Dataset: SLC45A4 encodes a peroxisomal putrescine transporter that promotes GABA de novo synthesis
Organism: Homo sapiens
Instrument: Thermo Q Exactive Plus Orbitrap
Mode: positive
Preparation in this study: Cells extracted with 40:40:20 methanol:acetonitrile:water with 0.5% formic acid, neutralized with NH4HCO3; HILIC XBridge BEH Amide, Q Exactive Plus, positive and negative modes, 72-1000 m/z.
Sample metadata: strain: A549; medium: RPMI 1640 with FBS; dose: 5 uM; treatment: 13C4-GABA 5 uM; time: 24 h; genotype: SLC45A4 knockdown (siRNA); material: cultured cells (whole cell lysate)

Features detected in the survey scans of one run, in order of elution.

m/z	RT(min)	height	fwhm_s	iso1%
615.910	6.55	2.3e5	2	-
686.922	6.55	2.2e5	2	-
810.916	6.55	1.9e5	2	-
533.908	6.55	1.9e5	3	-
271.980	6.55	1.8e5	15	-
668.892	6.55	1.6e5	3	-
870.936	6.55	1.5e5	4	-
832.897	6.55	1.4e5	2	-
580.957	6.55	1.3e5	2	-
331.208	6.55	1.0e5	3	-
670.944	6.55	8.4e4	2	-
604.431	6.55	1.8e5	3	-
592.938	6.55	1.8e5	3	-
674.941	6.55	1.5e5	2	-
500.305	6.55	1.2e5	2	-
377.945	6.55	1.1e5	3	-
791.896	6.55	1.1e5	2	-
554.942	6.55	9.8e4	2	-
368.973	6.55	8.3e4	2	-
779.915	6.56	2.5e5	2	-
498.954	6.56	2.2e5	6	-
612.983	6.56	1.9e5	7	-
861.917	6.56	1.9e5	4	77
510.936	6.56	1.9e5	6	-
750.894	6.56	1.8e5	2	-
789.948	6.56	1.6e5	3	-
534.975	6.56	1.6e5	2	-
984.921	6.56	1.4e5	3	-
323.002	6.56	1.2e5	5	-
367.978	6.56	1.2e5	5	-
238.098	6.56	1.0e5	4	-
575.015	6.56	2.6e5	15	-
186.915	6.56	1.8e5	3	-
568.975	6.56	1.8e5	2	-
943.920	6.56	1.7e5	5	-
891.441	6.56	1.6e5	3	-
565.482	6.56	1.1e5	2	-
606.483	6.56	1.1e5	2	-
745.645	6.56	1.0e5	2	-
556.992	6.56	9.9e4	1	-
105.015	6.56	9.1e4	3	-
809.937	6.57	2.1e5	3	-
523.979	6.57	1.9e5	5	-
728.985	6.57	1.7e5	8	-
748.946	6.57	1.7e5	3	-
104.924	6.57	1.4e5	10	-
186.833	6.57	8.2e4	2	-
973.444	6.57	2.0e5	3	-
902.920	6.57	1.8e5	3	-
541.950	6.57	1.7e5	4	-
694.986	6.57	1.7e5	4	-
756.956	6.57	1.7e5	3	-
879.961	6.57	1.7e5	2	-
850.439	6.57	1.6e5	4	-
135.003	6.57	1.5e5	6	-
777.967	6.58	2.7e5	9	-
666.945	6.58	1.7e5	2	-
778.959	6.58	1.3e5	6	-
393.351	6.58	1.1e5	4	-
518.013	6.58	2.0e5	8	-
651.495	6.58	1.5e5	5	-
616.977	6.58	1.3e5	3	-
951.961	6.58	1.2e5	3	-
302.145	6.58	1.0e5	2	-
353.976	6.58	1.0e5	2	-
123.003	6.59	2.6e5	7	-
990.483	6.59	2.5e5	9	-
569.493	6.59	2.4e5	5	-
227.125	6.59	2.4e5	13	-
240.967	6.59	2.0e5	10	-
684.486	6.59	1.8e5	8	-
786.983	6.59	1.8e5	4	-
885.022	6.59	1.7e5	5	-
190.002	6.59	1.5e5	9	-
105.061	6.59	1.5e5	5	-
502.995	6.59	9.6e4	2	-
721.016	6.59	2.6e5	6	-
187.076	6.59	2.4e5	6	-
795.008	6.59	2.2e5	6	-
556.510	6.59	2.1e5	6	-
837.001	6.59	2.1e5	9	-
725.487	6.59	1.8e5	7	-
900.971	6.59	1.7e5	10	-
727.936	6.59	1.4e5	4	-
622.476	6.59	1.3e5	4	-
610.493	6.59	1.3e5	5	-
584.941	6.59	1.3e5	2	-
543.980	6.59	1.3e5	3	-
754.998	6.60	2.4e5	9	-
888.990	6.60	2.4e5	6	-
859.970	6.60	2.2e5	7	-
754.508	6.60	1.6e5	5	-
920.959	6.60	1.6e5	3	-
941.974	6.60	1.6e5	2	-
769.985	6.60	1.5e5	8	-
781.968	6.60	1.2e5	2	-
166.016	6.60	8.6e4	2	-
76.480	6.60	8.0e4	2	-
646.983	6.60	2.1e5	12	-
561.483	6.60	2.1e5	5	-
528.477	6.60	1.6e5	3	-
189.969	6.60	1.4e5	9	-
657.017	6.60	1.4e5	13	-
982.974	6.60	1.2e5	4	-
826.980	6.61	2.7e5	4	-
818.969	6.61	2.1e5	9	-
672.505	6.61	1.9e5	5	-
797.958	6.61	1.7e5	6	-
934.965	6.61	1.6e5	7	-
993.007	6.61	1.6e5	7	-
748.003	6.61	2.1e5	8	-
897.001	6.61	2.0e5	5	-
883.976	6.61	1.3e5	2	-
75.049	6.61	1.2e5	9	-
228.992	6.62	2.5e5	3	-
836.010	6.62	2.4e5	6	-
855.999	6.62	2.3e5	5	-
938.001	6.62	2.0e5	5	-
256.987	6.62	2.0e5	10	-
590.002	6.62	1.9e5	7	-
742.965	6.62	1.4e5	2	-
509.992	6.62	1.2e5	3	-
631.504	6.62	2.0e5	4	-
932.443	6.62	1.9e5	8	-
625.985	6.62	1.7e5	3	-
918.011	6.62	1.7e5	3	-
682.019	6.62	1.6e5	5	-
877.510	6.62	1.2e5	3	-
658.964	6.62	1.2e5	2	-
132.003	6.62	9.8e4	6	-
271.972	6.63	1.8e5	13	-
554.998	6.63	1.6e5	10	-
929.992	6.63	1.6e5	6	-
970.991	6.63	1.5e5	3	-
715.955	6.63	1.7e5	11	-
973.444	6.63	1.7e5	4	-
912.952	6.63	1.5e5	2	-
420.993	6.63	8.6e4	2	-
602.484	6.64	2.0e5	8	-
745.611	6.64	1.7e5	10	-
961.463	6.64	2.4e5	9	-
766.489	6.64	1.2e5	2	-
877.011	6.64	1.1e5	3	-
494.013	6.64	9.9e4	3	-
680.990	6.65	2.7e5	12	-
520.481	6.65	2.4e5	7	-
502.971	6.65	2.3e5	12	-
838.959	6.65	1.6e5	6	-
444.984	6.65	1.5e5	10	-
633.952	6.65	1.4e5	3	-
105.014	6.65	1.0e5	5	-
902.920	6.65	2.3e5	9	-
350.793	6.65	9.5e4	2	-
124.024	6.65	9.4e4	2	-
127.087	6.65	8.1e4	3	-
523.979	6.66	2.7e5	3	-
187.077	6.66	2.6e5	9	-
756.956	6.66	2.1e5	2	-
674.954	6.66	1.8e5	9	-
518.988	6.66	1.7e5	13	-
809.438	6.66	2.7e5	2	-
269.139	6.66	2.1e5	6	-
687.984	6.66	2.0e5	11	-
412.011	6.66	1.9e5	13	-
727.932	6.66	1.7e5	7	-
860.470	6.66	1.1e5	1	-
852.962	6.67	2.4e5	11	-
610.493	6.67	1.9e5	3	-
569.967	6.67	1.6e5	6	-
556.993	6.67	1.4e5	3	-
105.061	6.67	1.1e5	6	-
951.962	6.67	1.0e5	6	-
692.497	6.67	9.7e4	3	-
543.980	6.67	9.4e4	3	-
498.970	6.67	2.5e5	7	-
660.962	6.67	2.2e5	9	-
458.969	6.67	2.1e5	13	-
308.933	6.67	1.7e5	10	-
173.983	6.67	1.6e5	9	-
625.943	6.67	1.5e5	9	-
591.994	6.67	1.2e5	2	-
283.014	6.67	1.0e5	3	-
187.157	6.67	8.7e4	2	-
216.117	6.67	7.7e4	3	-
576.960	6.68	2.4e5	6	-
891.440	6.68	2.1e5	6	65
912.950	6.68	1.7e5	2	-
787.957	6.68	1.7e5	14	-
617.961	6.68	1.7e5	6	-
789.946	6.68	1.4e5	6	-
331.208	6.68	1.2e5	18	-
159.113	6.68	1.2e5	6	-
781.967	6.68	1.2e5	3	-
75.050	6.68	1.0e5	6	-
727.435	6.68	2.3e5	9	-
768.437	6.68	2.3e5	6	-
740.965	6.68	1.6e5	4	-
699.964	6.68	1.5e5	6	-
228.232	6.68	1.3e5	2	-
268.854	6.68	1.2e5	3	-
705.955	6.69	1.5e5	15	-
244.954	6.69	1.3e5	10	-
189.969	6.69	1.1e5	10	-
490.959	6.69	2.6e5	4	-
623.953	6.69	2.0e5	16	-
393.351	6.69	9.7e4	6	-
984.921	6.70	2.1e5	7	-
130.958	6.70	1.8e5	21	-
263.984	6.70	2.5e5	23	-
568.974	6.70	2.1e5	5	-
943.921	6.70	1.8e5	6	-
541.950	6.70	1.6e5	11	-
742.965	6.70	1.5e5	7	-
563.430	6.70	1.5e5	5	-
833.888	6.70	1.3e5	3	-
584.941	6.70	1.3e5	5	-
914.899	6.70	1.1e5	5	-
670.944	6.70	1.1e5	5	-
711.944	6.70	8.9e4	2	-
668.893	6.71	2.3e5	6	-
870.936	6.71	2.2e5	9	-
756.954	6.71	1.3e5	2	-
265.111	6.71	9.8e4	3	-
164.033	6.71	9.6e4	7	-
697.913	6.71	2.7e5	6	-
696.956	6.71	2.2e5	8	-
535.959	6.71	2.0e5	8	-
186.833	6.71	8.1e4	4	-
788.933	6.72	2.5e5	7	-
498.954	6.72	2.4e5	8	-
469.448	6.72	2.0e5	6	-
739.904	6.72	1.9e5	6	-
592.938	6.72	1.8e5	5	-
522.429	6.72	1.5e5	3	-
821.419	6.72	1.4e5	5	-
543.940	6.72	1.3e5	6	-
633.955	6.72	1.2e5	3	-
308.990	6.72	1.2e5	8	-
850.938	6.72	1.2e5	3	-
494.014	6.72	1.1e5	6	-
616.411	6.72	9.3e4	2	-
686.434	6.72	2.4e5	5	-
427.990	6.72	2.0e5	19	-
778.958	6.72	1.7e5	9	-
658.963	6.72	1.6e5	4	-
860.962	6.72	1.5e5	4	-
261.131	6.72	1.5e5	6	-
135.003	6.72	1.3e5	9	-
545.888	6.72	1.3e5	5	-
547.941	6.72	1.1e5	4	-
500.305	6.72	1.1e5	6	-
481.427	6.72	1.0e5	5	-
175.152	6.72	7.0e4	2	-
646.910	6.73	2.5e5	6	-
645.432	6.73	1.8e5	5	-
674.941	6.73	1.5e5	4	-
472.273	6.73	1.4e5	4	-
873.898	6.73	1.3e5	2	-
740.895	6.73	1.3e5	5	-
874.893	6.73	1.2e5	3	-
570.958	6.73	1.1e5	3	-
520.966	6.73	6.6e4	4	-
551.936	6.73	2.4e5	8	-
820.916	6.73	2.4e5	8	-
580.957	6.73	1.7e5	5	-
187.074	6.73	1.6e5	5	-
952.937	6.73	1.4e5	8	-
304.007	6.73	1.3e5	13	-
269.135	6.73	1.2e5	5	-
200.184	6.73	8.6e4	3	-
810.916	6.74	1.9e5	7	-
602.947	6.74	1.7e5	7	-
602.921	6.74	1.1e5	4	-
465.206	6.74	8.8e4	9	-
92.037	6.74	7.8e4	2	-
764.925	6.74	6.7e4	2	-
574.909	6.74	2.7e5	5	-
832.897	6.74	2.2e5	3	-
604.431	6.74	1.8e5	6	-
872.915	6.74	1.3e5	6	-
709.892	6.74	1.2e5	4	-
710.888	6.74	1.1e5	5	-
792.890	6.74	1.0e5	4	-
730.892	6.74	9.0e4	6	-
575.898	6.74	8.6e4	3	-
745.646	6.74	6.2e4	2	-
686.922	6.75	2.7e5	2	-
728.913	6.75	2.1e5	5	-
408.308	6.75	2.0e5	12	-
481.915	6.75	1.5e5	5	-
393.297	6.75	1.5e5	10	-
821.908	6.75	1.3e5	2	-
281.951	6.75	1.2e5	12	-
356.913	6.75	1.1e5	7	-
383.143	6.75	7.5e4	3	-
698.902	6.75	1.6e5	5	-
586.889	6.76	2.0e5	7	-
604.920	6.76	2.0e5	7	-
708.910	6.76	1.4e5	7	-
511.926	6.76	1.3e5	3	-
534.897	6.76	1.3e5	3	-
627.890	6.76	1.2e5	4	-
129.649	6.76	9.1e4	11	-
167.165	6.76	5.5e4	2	-
486.289	6.76	2.3e5	5	-
413.265	6.76	1.9e5	11	27
438.942	6.76	1.8e5	7	-
626.908	6.76	1.7e5	6	-
564.909	6.76	1.7e5	6	-
466.979	6.76	1.5e5	6	-
242.962	6.76	1.2e5	11	-
165.001	6.76	1.2e5	26	-
493.896	6.76	1.1e5	6	-
519.967	6.76	1.1e5	5	-
363.954	6.76	1.0e5	11	-
812.895	6.76	9.3e4	3	-
652.844	6.76	7.8e4	4	-
482.905	6.77	2.1e5	6	-
104.959	6.77	1.8e5	4	-
377.945	6.77	1.4e5	9	-
366.139	6.77	1.3e5	8	-
648.890	6.77	1.2e5	4	-
250.177	6.77	1.2e5	9	-
524.902	6.77	1.2e5	7	-
588.942	6.77	1.0e5	2	-
368.950	6.77	8.8e4	7	-
174.081	6.77	8.3e4	9	-
956.898	6.77	6.6e4	2	-
144.927	6.78	1.9e5	11	-
438.916	6.78	1.6e5	6	-
422.884	6.78	1.4e5	5	-
282.949	6.78	1.2e5	8	-
167.670	6.78	1.1e5	7	-
484.884	6.78	9.9e4	3	-
520.919	6.78	9.0e4	6	-
266.974	6.78	7.3e4	7	-
598.870	6.78	7.1e4	2	-
446.845	6.78	5.4e4	2	-
400.902	6.78	1.8e5	6	-
544.905	6.78	1.5e5	5	-
362.956	6.78	1.5e5	9	-
546.882	6.78	1.4e5	5	-
504.887	6.78	1.3e5	5	-
566.888	6.78	7.0e4	2	-
327.349	6.78	6.9e4	20	-
280.953	6.79	2.3e5	12	-
522.923	6.79	2.3e5	6	-
628.884	6.79	1.3e5	6	-
450.949	6.79	1.3e5	6	-
323.002	6.79	9.7e4	10	-
364.952	6.79	7.1e4	6	-
358.918	6.79	1.5e5	7	-
240.975	6.79	6.0e4	23	-
720.917	6.79	6.0e4	2	-
132.003	6.79	5.3e4	3	-
462.902	6.80	1.6e5	6	-
175.152	6.80	9.3e4	8	-
211.960	6.80	9.0e4	8	-
216.128	6.80	8.4e4	8	-
340.881	6.80	1.2e5	5	-
402.882	6.80	1.1e5	3	-
252.928	6.80	9.7e4	7	-
737.021	6.80	8.3e4	3	-
526.882	6.80	8.2e4	5	-
490.941	6.80	6.4e4	5	-
464.882	6.80	5.8e4	2	-
315.177	6.80	5.6e4	9	-
573.017	6.81	2.1e5	3	-
157.083	6.81	1.9e5	11	-
631.058	6.81	1.4e5	4	-
159.659	6.81	1.3e5	4	-
212.935	6.81	1.1e5	5	-
269.208	6.81	9.7e4	12	-
208.025	6.81	8.6e4	21	-
168.099	6.81	6.9e4	6	-
553.014	6.81	1.4e5	4	-
655.019	6.81	1.4e5	4	-
338.107	6.81	8.2e4	8	-
576.976	6.81	7.6e4	3	-
384.043	6.81	7.5e4	4	-
662.936	6.81	6.0e4	4	-
596.978	6.81	5.3e4	2	-
380.899	6.82	2.3e5	5	-
249.001	6.82	1.7e5	11	-
514.975	6.82	1.0e5	3	-
656.997	6.82	9.8e4	3	-
551.035	6.82	2.0e5	4	-
469.032	6.82	1.3e5	4	-
425.041	6.82	1.0e5	4	-
289.031	6.82	9.0e4	6	-
658.978	6.82	8.3e4	2	-
507.040	6.82	5.7e4	5	-
491.013	6.83	2.0e5	4	-
233.078	6.83	1.9e5	11	-
274.936	6.83	1.3e5	10	-
260.030	6.83	9.6e4	7	-
543.038	6.83	9.0e4	5	-
472.963	6.83	4.9e4	2	-
281.164	6.83	4.9e4	2	-
147.998	6.83	4.7e4	2	-
